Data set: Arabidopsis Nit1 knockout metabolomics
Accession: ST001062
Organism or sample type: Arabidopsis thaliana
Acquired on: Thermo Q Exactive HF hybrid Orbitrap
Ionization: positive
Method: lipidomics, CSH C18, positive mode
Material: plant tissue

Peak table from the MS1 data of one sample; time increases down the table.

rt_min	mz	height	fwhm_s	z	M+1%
3.63	840.547	2.2e6	3	1	49
3.63	811.456	1.0e6	3	1	42
3.63	694.503	9.6e5	2	1	45
3.63	443.350	5.7e5	2	1	25
3.63	385.347	5.6e5	2	1	26
3.63	817.543	5.1e5	3	1	29
3.63	463.379	3.7e5	2	-	-
3.63	708.461	2.4e6	2	1	44
3.63	808.551	4.0e5	3	-	-
3.64	806.509	2.3e6	2	1	45
3.64	156.113	8.8e5	23	-	-
3.64	533.384	8.8e5	2	1	29
3.64	730.443	5.8e5	2	-	-
3.64	159.011	5.3e5	35	-	-
3.64	761.498	4.6e5	2	-	-
3.64	420.774	4.1e5	3	2	52
3.64	555.367	4.0e5	2	-	-
3.64	401.342	3.3e5	2	-	-
3.65	301.141	2.9e6	5	1	19
3.65	436.343	2.2e6	5	1	35
3.65	950.637	2.0e6	4	1	67
3.65	413.267	1.9e6	5	1	29
3.65	955.592	1.1e6	3	1	53
3.65	790.555	8.5e5	3	1	49
3.65	978.667	4.1e5	2	1	75
3.65	783.445	3.9e5	2	-	-
3.65	479.393	3.3e5	14	-	-
3.66	680.511	1.2e6	2	1	36
3.66	805.488	7.2e5	2	-	-
3.66	583.437	6.3e5	2	1	36
3.66	804.540	4.1e5	2	1	46
3.66	545.457	2.2e6	2	1	40
3.66	822.514	1.4e6	2	1	43
3.66	827.469	1.1e6	2	1	40
3.66	794.533	6.5e5	3	1	43
3.66	688.492	6.4e5	3	1	43
3.66	849.453	3.3e5	2	-	-
3.67	772.550	3.8e6	3	1	48
3.67	832.526	2.6e6	3	1	47
3.67	383.400	2.1e6	3	1	26
3.67	776.524	1.1e6	3	-	-
3.67	455.350	8.1e5	3	1	32
3.67	788.541	6.5e5	4	-	-
3.67	398.375	6.0e5	2	1	21
3.67	837.481	5.5e5	3	1	47
3.67	479.374	3.3e5	3	-	-
3.67	859.463	3.3e5	2	1	51
3.68	697.660	8.7e5	2	-	-
3.68	382.380	8.0e5	2	1	25
3.68	853.486	5.5e5	3	1	39
3.68	355.368	5.4e5	2	-	-
3.68	321.316	5.1e5	3	-	-
3.68	874.558	4.8e5	3	1	48
3.68	476.330	4.4e5	2	-	-
3.69	820.550	3.9e6	3	1	51
3.69	410.778	3.5e6	3	2	52
3.69	571.473	1.3e6	3	1	36
3.69	571.437	1.0e6	3	1	44
3.69	848.530	9.0e5	3	1	50
3.69	831.503	4.5e5	3	-	-
3.69	774.565	3.4e6	2	1	53
3.69	845.504	1.5e6	3	1	48
3.69	952.600	1.1e6	3	1	54
3.69	796.547	7.0e5	2	1	37
3.69	337.274	3.3e5	2	-	-
3.70	786.573	2.6e6	2	1	41
3.70	758.499	2.6e6	4	1	49
3.70	957.556	2.3e6	2	1	49
3.70	850.597	2.0e6	4	1	56
3.70	798.565	1.6e6	5	1	39
3.70	569.458	1.6e6	4	1	40
3.70	840.547	1.5e6	2	1	46
3.70	714.508	1.3e6	2	1	49
3.70	805.460	1.2e6	2	1	33
3.70	425.802	9.1e5	5	2	48
3.70	782.540	8.8e5	3	1	48
3.70	800.581	8.2e5	5	1	45
3.70	789.508	7.2e5	2	1	47
3.70	785.554	6.9e5	4	-	-
3.70	741.472	6.3e5	3	1	32
3.70	824.581	5.2e5	4	1	39
3.70	607.494	4.7e5	2	1	51
3.70	769.546	4.4e5	2	-	-
3.70	799.447	3.4e5	2	1	23
3.70	748.550	3.3e5	3	1	23
3.71	787.500	1.5e6	3	1	35
3.71	763.453	1.1e6	3	1	40
3.71	188.055	5.4e5	17	-	-
3.71	435.347	5.3e5	2	-	-
3.71	816.575	3.2e5	3	1	76
3.71	214.070	3.1e5	7	-	-
3.72	702.215	2.1e6	2	1	64
3.72	786.505	1.2e6	2	-	-
3.72	793.488	9.9e5	2	1	41
3.72	324.217	3.2e6	16	1	20
3.74	940.601	3.9e6	2	1	62
3.74	863.497	2.4e6	3	1	55
3.74	784.551	1.3e6	5	-	-
3.74	474.431	7.5e5	2	1	41
3.74	885.479	7.1e5	2	1	56
3.74	599.468	5.1e5	2	-	-
3.74	810.569	4.4e5	4	1	46
3.74	505.401	4.3e5	2	-	-
3.75	730.503	1.8e6	2	1	44
3.75	403.300	1.5e6	3	1	28
3.75	583.437	5.4e5	3	1	49
3.75	901.481	5.2e5	3	1	37
3.75	790.551	5.1e5	3	1	46
3.75	401.784	3.3e5	4	2	55
3.75	857.519	3.5e6	3	-	-
3.75	258.098	5.0e5	35	-	-
3.75	137.854	5.0e5	2	-	-
3.75	345.258	3.5e5	4	-	-
3.75	307.242	3.2e5	2	-	-
3.76	879.501	2.9e6	2	1	46
3.76	726.508	2.2e6	3	1	38
3.76	613.427	1.1e6	4	1	46
3.76	567.421	1.1e6	4	-	-
3.76	389.135	9.5e5	2	-	-
3.76	684.430	7.3e5	4	1	41
3.76	533.415	6.7e5	2	1	34
3.76	816.539	5.4e5	5	1	61
3.76	860.602	5.0e5	4	1	58
3.76	459.363	4.9e5	2	-	-
3.76	646.445	4.5e5	3	-	-
3.77	772.550	3.3e6	3	1	42
3.77	409.329	1.7e6	2	1	27
3.77	404.374	1.2e6	3	1	27
3.77	387.347	9.6e5	3	1	25
3.77	785.584	8.7e5	3	1	49
3.77	776.581	8.1e5	3	1	49
3.77	233.112	6.8e5	5	-	-
3.77	832.608	5.8e5	2	-	-
3.77	389.755	4.7e5	2	2	47
3.77	667.433	3.2e5	2	-	-
3.77	337.274	3.4e6	3	1	23
3.77	306.279	2.6e6	3	1	22
3.77	722.513	1.2e6	3	1	37
3.77	757.551	1.0e6	3	1	39
3.77	431.352	7.0e5	2	1	40
3.77	404.778	5.8e5	4	2	49
3.77	784.514	5.7e5	2	1	49
3.77	214.106	5.2e5	8	-	-
3.77	595.474	4.0e5	2	1	41
3.78	776.523	1.3e6	3	1	44
3.78	408.774	5.4e5	3	2	50
3.78	820.521	5.1e5	2	-	-
3.78	809.556	5.1e5	8	-	-
3.79	383.368	2.3e6	3	1	32
3.79	580.458	2.1e6	3	1	40
3.79	559.437	1.3e6	2	1	36
3.79	1147.837	5.4e5	2	1	77
3.80	585.412	2.9e6	3	1	37
3.80	734.498	1.1e6	3	1	43
3.80	506.421	9.5e5	4	1	37
3.80	545.457	9.0e5	3	1	44
3.80	796.549	6.8e5	2	1	37
3.80	759.445	6.3e5	2	1	53
3.80	739.456	5.7e5	2	-	-
3.80	724.491	5.1e5	2	1	28
3.80	144.175	3.3e5	22	-	-
3.80	230.140	3.2e5	9	-	-
3.80	957.556	8.8e5	2	1	57
3.80	366.264	8.3e5	17	-	-
3.80	952.601	4.2e5	2	1	56
3.80	836.529	3.6e5	2	-	-
3.80	559.472	3.5e5	2	1	44
3.80	804.481	3.2e5	2	1	48
3.81	163.133	1.6e6	5	-	-
3.81	782.498	1.2e6	3	1	46
3.82	441.298	1.9e6	3	1	31
3.82	760.513	1.1e6	3	1	48
3.82	632.395	5.5e5	3	1	60
3.82	722.477	5.5e5	3	1	46
3.82	242.121	5.4e5	24	-	-
3.82	795.503	4.9e5	2	1	40
3.82	414.270	3.5e5	4	-	-
3.83	464.374	2.0e6	5	1	34
3.83	131.163	1.1e6	20	-	-
3.83	884.556	1.1e6	2	1	49
3.83	571.473	8.5e5	3	1	51
3.83	191.070	3.2e5	5	-	-
3.83	188.127	1.3e6	3	-	-
3.83	804.540	8.6e5	3	-	-
3.83	188.133	8.2e5	3	-	-
3.83	949.530	6.8e5	2	-	-
3.83	188.378	5.6e5	3	-	-
3.83	233.385	4.2e5	2	-	-
3.84	214.033	3.3e5	11	-	-
3.84	816.577	3.1e5	2	-	-
3.85	232.146	4.6e5	2	-	-
3.86	791.540	3.5e6	2	-	-
3.86	785.458	1.6e6	1	-	-
3.86	730.501	3.0e6	4	-	-
3.86	834.614	1.6e6	2	-	-
3.86	353.269	1.4e6	3	-	-
3.86	261.221	1.1e6	2	-	-
3.87	233.190	3.1e6	3	-	-
3.87	337.274	2.5e6	3	-	-
3.87	489.357	1.4e6	3	-	-
3.87	128.062	1.1e6	5	-	-
3.87	146.614	9.2e5	3	-	-
3.88	764.933	2.1e6	3	2	133
3.88	515.374	1.8e6	3	-	-
3.88	191.882	4.6e5	3	-	-
3.88	146.360	3.8e6	3	-	-
3.88	146.364	2.9e6	3	-	-
3.88	333.242	2.2e6	3	-	-
3.88	469.280	1.9e6	3	-	-
3.88	765.147	1.6e6	3	-	-
3.88	146.611	1.6e6	3	-	-
3.88	461.327	1.4e6	3	-	-
3.89	597.488	2.1e6	2	-	-
3.89	309.243	1.9e6	4	-	-
3.89	305.211	1.9e6	3	-	-
3.89	501.359	1.1e6	2	-	-
3.89	129.070	5.6e5	3	-	-
3.90	602.477	2.9e6	4	-	-
3.91	778.142	1.9e6	2	-	-
3.91	215.088	7.2e5	4	-	-
3.92	184.074	3.5e6	2	-	-
3.93	596.476	2.5e6	3	-	-
3.93	784.549	1.2e6	3	-	-
3.95	238.908	3.7e6	3	-	-
3.95	775.537	2.7e6	3	1	49
3.95	710.477	3.1e6	3	1	38
3.95	153.368	1.2e6	3	-	-
3.95	153.372	7.8e5	2	-	-
3.95	420.319	7.6e5	7	-	-
3.96	411.786	2.8e6	3	2	52
3.96	982.647	2.3e6	2	1	59
3.96	630.510	1.2e6	3	-	-
3.96	870.539	1.2e6	2	-	-
3.97	208.631	1.1e6	3	-	-
3.97	208.637	7.5e5	3	-	-
3.97	419.296	6.3e5	2	-	-
3.97	208.883	4.8e5	2	-	-
3.97	208.888	3.6e5	2	-	-
3.97	752.532	1.4e6	3	-	-
3.97	792.526	1.0e6	2	-	-
3.97	774.564	5.0e5	4	-	-
3.98	311.258	2.1e6	2	-	-
3.98	725.474	1.2e6	2	1	42
3.98	445.368	1.1e6	3	-	-
3.98	447.251	8.5e5	2	-	-
3.99	142.869	3.4e6	3	-	-
3.99	190.375	3.0e6	3	-	-
3.99	462.395	2.3e6	2	1	29
3.99	415.225	2.3e6	3	-	-
3.99	143.116	2.0e6	3	-	-
3.99	190.381	2.0e6	3	-	-
3.99	185.868	1.8e6	3	-	-
3.99	830.592	1.6e6	4	-	-
3.99	465.261	1.5e6	3	-	-
3.99	143.120	1.3e6	3	-	-
3.99	185.873	1.1e6	3	-	-
3.99	489.262	8.7e5	3	-	-
3.99	186.119	7.9e5	3	-	-
3.99	571.723	5.8e5	3	-	-
3.99	760.896	5.8e5	3	-	-
3.99	186.124	5.0e5	3	-	-
3.99	190.631	4.3e5	2	-	-
4.01	787.524	1.4e6	5	-	-
4.01	831.596	1.1e6	3	-	-
4.01	434.335	3.3e5	5	-	-
4.02	424.794	2.7e6	2	2	44
4.02	341.305	8.9e5	4	-	-
4.02	212.633	5.3e5	2	-	-
4.02	143.373	3.5e5	2	-	-
4.02	366.373	2.3e6	2	1	26
4.02	1079.597	7.3e5	2	1	71
4.02	602.479	7.2e5	10	-	-
4.02	767.476	5.2e5	3	-	-
4.03	184.120	2.0e6	2	-	-
4.03	184.125	1.2e6	2	-	-
4.03	413.378	9.4e5	2	-	-
4.03	844.570	8.7e5	2	-	-
4.03	184.370	7.6e5	2	-	-
4.03	184.376	5.4e5	2	-	-
4.03	583.415	5.2e5	5	-	-
4.03	587.459	4.1e5	2	-	-
4.04	750.507	2.4e6	2	1	45
4.04	942.616	1.5e6	2	1	64
4.04	772.550	9.3e5	2	-	-
4.04	431.389	3.2e5	2	-	-
4.04	765.472	4.0e6	6	1	45
4.04	907.522	2.6e6	3	1	63
4.04	821.553	2.2e6	5	-	-
4.04	859.534	1.7e6	2	-	-
4.04	392.778	1.3e6	3	2	52
4.04	816.540	1.3e6	2	1	57
4.04	131.163	1.1e6	3	-	-
4.04	758.473	1.1e6	2	1	60
4.04	855.501	1.1e6	3	1	46
4.04	793.566	1.0e6	5	-	-
4.04	433.332	9.5e5	7	-	-
4.04	802.596	9.0e5	2	1	48
4.04	338.342	7.4e5	7	1	31
4.04	478.390	6.8e5	6	-	-
4.04	807.545	5.0e5	2	-	-
4.04	359.316	4.9e5	7	-	-
4.04	540.235	4.3e5	3	-	-
4.04	824.541	4.2e5	2	-	-
4.04	808.550	4.2e5	5	-	-
4.04	408.774	4.0e5	2	-	-
4.04	411.785	3.6e5	2	-	-
4.05	366.264	7.7e5	8	-	-
4.05	947.571	5.3e5	2	1	63
4.05	159.011	5.3e5	10	-	-
4.05	182.128	5.0e5	2	-	-
4.05	537.416	4.1e5	2	-	-
4.05	781.520	3.8e5	1	-	-
4.05	209.081	3.8e5	8	-	-
4.05	304.207	3.6e5	3	-	-
4.05	182.133	3.3e5	2	-	-
4.06	904.600	3.7e6	3	1	59
4.06	199.189	1.8e6	18	1	8
4.06	300.145	9.7e5	10	-	-
4.06	390.763	6.4e5	3	-	-
4.06	129.102	3.4e5	6	-	-
4.06	599.468	9.5e5	3	1	41
4.06	437.410	3.9e5	2	-	-
4.07	410.778	1.4e6	3	2	57
4.07	232.120	1.2e6	9	-	-
4.07	219.048	7.4e5	15	-	-
4.07	160.076	4.4e5	3	-	-
4.08	214.078	1.4e6	17	-	-
4.08	214.080	9.9e5	6	-	-
4.08	159.031	8.3e5	12	-	-
4.08	806.581	8.1e5	3	1	43
4.08	214.074	5.1e5	8	-	-
4.08	233.112	4.5e5	10	-	-
4.08	247.167	4.5e5	9	-	-
4.08	308.208	3.3e5	7	-	-
4.09	324.217	3.4e6	6	1	20
4.09	236.168	1.8e6	9	1	12
4.09	780.481	1.7e6	3	1	46
4.09	194.154	1.7e6	17	1	16
4.09	768.565	1.6e6	3	1	54
4.09	561.452	1.2e6	3	1	48
4.09	436.342	1.1e6	6	1	28
4.09	832.571	1.0e6	3	1	47
4.09	622.445	8.9e5	3	1	44
4.09	881.517	8.7e5	2	1	59
4.09	858.586	8.0e5	3	1	42
4.09	726.508	7.5e5	2	1	48
4.09	786.531	7.0e5	2	-	-
4.09	200.074	6.9e5	8	-	-
4.09	597.489	6.7e5	2	1	46
4.09	798.566	5.4e5	4	1	41
4.09	834.538	5.1e5	2	-	-
4.09	925.532	4.8e5	2	1	72
4.09	927.545	4.6e5	2	1	56
4.09	214.106	4.1e5	6	-	-
4.09	791.485	3.7e5	1	-	-
4.09	785.461	3.6e5	3	1	40
4.09	774.507	3.5e5	2	-	-
4.09	614.409	3.5e5	6	-	-
4.09	337.274	3.3e5	2	-	-
4.09	722.535	1.4e6	3	1	37
4.09	748.549	1.0e6	3	1	47
4.09	800.580	5.2e5	3	-	-
4.09	187.058	4.7e5	9	-	-
4.09	258.098	4.6e5	10	-	-
4.09	214.033	3.4e5	4	-	-
4.09	802.462	3.2e5	3	-	-
4.10	698.476	3.4e5	3	1	53
4.10	761.461	3.3e5	3	-	-
4.11	301.141	2.0e6	4	1	18
4.11	156.113	7.3e5	10	-	-
4.11	413.267	6.3e5	4	1	27
4.11	141.001	3.2e6	3	-	-
4.11	403.771	2.4e6	3	2	42
4.11	806.533	1.5e6	3	1	47
4.11	350.255	6.3e5	7	-	-
4.11	242.121	5.2e5	9	-	-
4.12	776.521	2.6e6	2	1	42
4.12	795.503	1.2e6	5	1	50
4.12	214.102	1.1e6	10	-	-
4.12	750.505	9.1e5	2	-	-
4.12	206.090	7.2e5	11	-	-
4.12	408.773	4.9e5	3	2	41
4.12	171.149	3.7e5	12	-	-
4.13	935.572	3.5e6	2	1	50
4.13	228.105	4.6e5	8	-	-
4.13	802.595	4.2e5	2	-	-
4.13	816.541	4.0e5	2	-	-
4.14	724.492	1.3e6	3	1	48
4.14	182.128	7.4e5	2	-	-
4.14	182.133	4.7e5	2	-	-
4.14	776.232	1.2e6	2	1	71
4.14	893.591	1.2e6	2	-	-
4.15	313.274	1.6e6	3	1	12
4.15	789.544	1.5e6	5	-	-
4.15	190.879	1.5e6	3	-	-
4.15	968.632	6.9e5	2	1	73
4.15	783.456	4.3e5	3	-	-
4.15	846.622	4.0e5	3	-	-
4.15	191.130	3.8e5	3	-	-
4.16	190.629	3.5e6	3	-	-
